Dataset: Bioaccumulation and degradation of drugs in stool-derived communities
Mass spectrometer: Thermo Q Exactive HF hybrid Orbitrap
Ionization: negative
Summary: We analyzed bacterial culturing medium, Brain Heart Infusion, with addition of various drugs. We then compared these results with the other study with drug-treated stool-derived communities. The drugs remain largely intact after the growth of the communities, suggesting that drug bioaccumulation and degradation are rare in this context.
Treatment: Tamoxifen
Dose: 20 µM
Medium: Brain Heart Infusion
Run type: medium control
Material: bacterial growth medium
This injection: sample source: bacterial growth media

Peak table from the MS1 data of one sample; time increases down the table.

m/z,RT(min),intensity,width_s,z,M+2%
475.254,2.21,1.2e5,4,-,-
336.170,2.21,1.5e6,4,1,36
687.421,2.21,9.1e5,3,1,-
159.845,2.21,7.4e5,4,-,-
217.030,2.21,7.1e5,5,-,-
132.946,2.21,6.7e5,4,-,-
210.931,2.21,6.7e5,2,-,-
183.015,2.21,5.5e5,3,-,-
272.125,2.21,4.7e5,3,-,-
482.299,2.21,4.7e5,2,-,-
230.153,2.21,4.2e5,3,-,-
185.165,2.21,4.0e5,3,-,-
227.033,2.21,3.8e5,2,-,-
483.246,2.21,3.5e5,5,-,-
246.098,2.21,3.3e5,3,-,-
651.326,2.21,3.2e5,3,-,-
174.839,2.21,2.6e5,5,-,-
269.037,2.21,2.6e5,2,-,-
168.832,2.21,2.5e5,2,-,-
264.099,2.21,2.3e5,3,-,-
301.069,2.21,2.2e5,3,-,-
132.029,2.21,2.2e5,2,-,-
374.140,2.21,2.1e5,3,-,-
100.933,2.21,2.1e5,3,-,-
407.207,2.21,2.0e5,3,-,-
66.284,2.21,1.9e5,3,-,-
266.129,2.21,1.8e5,3,-,-
504.223,2.21,1.8e5,3,-,-
384.169,2.21,1.7e5,3,-,-
144.923,2.21,1.5e5,4,-,-
126.880,2.21,1.4e5,6,-,-
154.868,2.21,1.4e5,4,-,-
433.222,2.21,1.3e5,3,-,-
153.868,2.22,1.3e6,4,-,-
155.865,2.22,8.1e5,4,-,-
417.218,2.22,6.8e5,3,-,-
453.195,2.22,6.3e5,3,-,-
174.946,2.22,4.0e5,3,-,-
274.141,2.22,3.3e5,3,-,-
455.192,2.22,2.2e5,2,-,-
270.146,2.22,2.2e5,2,-,-
360.178,2.22,2.2e5,3,-,-
219.008,2.22,2.1e5,2,-,-
157.862,2.22,1.9e5,4,-,-
66.283,2.22,1.8e5,3,-,-
83.529,2.22,1.7e5,3,-,-
300.076,2.22,1.7e5,2,-,-
136.862,2.22,1.3e5,5,-,-
290.139,2.23,7.6e5,2,-,-
70.945,2.23,5.3e5,3,-,-
136.891,2.23,4.4e5,4,-,-
372.144,2.23,3.7e5,3,-,-
326.115,2.23,3.4e5,3,-,-
328.113,2.23,2.4e5,3,-,-
292.136,2.23,1.6e5,2,-,-
134.894,2.24,1.2e6,4,-,-
315.057,2.24,9.5e5,3,-,-
332.126,2.24,5.8e5,3,-,-
327.135,2.24,5.4e5,2,-,-
140.975,2.24,4.3e5,3,-,-
195.976,2.24,3.3e5,3,-,-
363.112,2.24,3.0e5,2,-,-
370.099,2.24,2.2e5,2,-,-
144.969,2.24,1.6e5,2,-,-
231.044,2.24,1.5e5,3,-,-
82.971,2.24,1.1e6,3,-,-
329.127,2.24,1.1e6,3,1,33
368.102,2.24,5.8e5,3,-,-
72.942,2.24,4.8e5,4,-,-
142.972,2.24,4.4e5,3,-,-
279.099,2.24,3.0e5,3,-,-
193.979,2.24,2.7e5,2,-,-
87.972,2.24,2.6e5,3,-,-
89.969,2.24,2.5e5,2,-,-
117.018,2.25,1.3e6,6,-,-
200.067,2.25,8.8e5,3,-,-
170.056,2.25,5.6e5,2,-,-
314.063,2.25,4.6e5,4,-,-
159.029,2.25,2.5e5,3,-,-
183.082,2.25,2.4e5,6,-,-
236.929,2.25,2.2e5,3,-,-
265.083,2.25,2.2e5,2,-,-
425.193,2.25,2.1e5,5,-,-
156.847,2.25,2.0e5,2,-,-
172.957,2.25,1.7e5,3,-,-
328.094,2.26,8.3e5,2,-,-
221.024,2.26,6.5e5,3,-,-
362.186,2.26,6.5e5,2,-,-
299.101,2.26,6.4e5,2,-,-
373.177,2.26,6.1e5,2,-,-
370.154,2.26,5.8e5,3,-,-
247.049,2.26,5.6e5,2,-,-
334.177,2.26,5.3e5,3,-,-
231.098,2.26,5.1e5,4,-,-
215.082,2.26,5.0e5,2,-,-
488.262,2.26,5.0e5,3,-,-
221.033,2.26,4.0e5,1,-,-
423.181,2.26,3.9e5,2,-,-
330.167,2.26,3.8e5,2,-,-
125.872,2.26,3.8e5,2,-,-
